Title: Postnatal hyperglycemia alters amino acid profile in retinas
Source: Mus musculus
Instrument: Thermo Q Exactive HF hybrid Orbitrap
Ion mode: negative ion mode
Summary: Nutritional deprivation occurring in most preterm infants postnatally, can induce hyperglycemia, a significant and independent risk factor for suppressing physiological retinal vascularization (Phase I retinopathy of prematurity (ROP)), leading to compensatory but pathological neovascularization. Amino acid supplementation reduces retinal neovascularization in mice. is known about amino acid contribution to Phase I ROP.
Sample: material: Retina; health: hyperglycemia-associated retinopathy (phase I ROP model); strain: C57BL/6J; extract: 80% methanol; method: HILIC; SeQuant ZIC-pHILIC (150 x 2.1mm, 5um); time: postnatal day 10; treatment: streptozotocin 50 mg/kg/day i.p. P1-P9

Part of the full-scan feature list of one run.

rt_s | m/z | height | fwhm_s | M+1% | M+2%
486 | 135.0666 | 2.5e4 | 8 | - | -
486 | 166.0610 | 2.5e4 | 5 | - | -
486 | 140.0454 | 2.5e4 | 20 | - | -
486 | 108.0555 | 2.3e4 | 8 | - | -
486 | 201.0769 | 2.3e4 | 8 | - | -
486 | 173.0456 | 2.2e4 | 7 | - | -
486 | 146.9648 | 2.2e4 | 17 | - | -
486 | 211.0730 | 1.9e4 | 11 | - | -
486 | 158.0453 | 1.8e4 | 28 | - | -
486 | 318.9317 | 1.8e4 | 13 | - | -
486 | 176.0820 | 1.8e4 | 20 | - | -
486 | 186.0550 | 1.8e4 | 13 | - | -
487 | 102.0548 | 1.1e5 | 18 | - | -
487 | 204.0792 | 8.1e4 | 17 | - | -
487 | 323.0646 | 6.7e4 | 9 | 15 | -
487 | 351.0629 | 5.8e4 | 12 | - | -
487 | 263.0340 | 5.4e4 | 11 | - | -
487 | 414.1702 | 5.1e4 | 17 | 25 | -
487 | 148.0095 | 2.9e4 | 20 | - | -
487 | 259.0721 | 2.1e4 | 16 | - | -
489 | 293.1140 | 1.4e5 | 15 | 17 | -
489 | 215.0223 | 6.2e4 | 14 | - | -
489 | 159.0764 | 6.1e4 | 17 | - | -
489 | 298.9562 | 6.0e4 | 14 | - | -
489 | 174.0160 | 5.3e4 | 15 | - | -
489 | 315.0389 | 4.5e4 | 9 | - | -
489 | 375.0697 | 2.5e4 | 9 | - | -
489 | 79.9562 | 2.4e4 | 12 | - | -
489 | 249.0069 | 2.0e4 | 17 | - | -
490 | 259.1295 | 8.7e4 | 15 | 14 | -
490 | 322.0598 | 2.8e4 | 14 | - | -
490 | 217.1073 | 1.9e4 | 15 | - | -
490 | 346.0844 | 1.9e4 | 15 | - | -
491 | 411.0937 | 4.7e4 | 11 | - | -
491 | 395.1093 | 4.6e4 | 15 | - | -
491 | 358.9872 | 4.6e4 | 14 | - | -
491 | 377.0986 | 3.9e4 | 18 | - | -
491 | 359.0383 | 3.2e4 | 14 | - | -
493 | 145.0509 | 7.9e4 | 4 | - | -
493 | 340.0704 | 7.3e4 | 15 | 16 | -
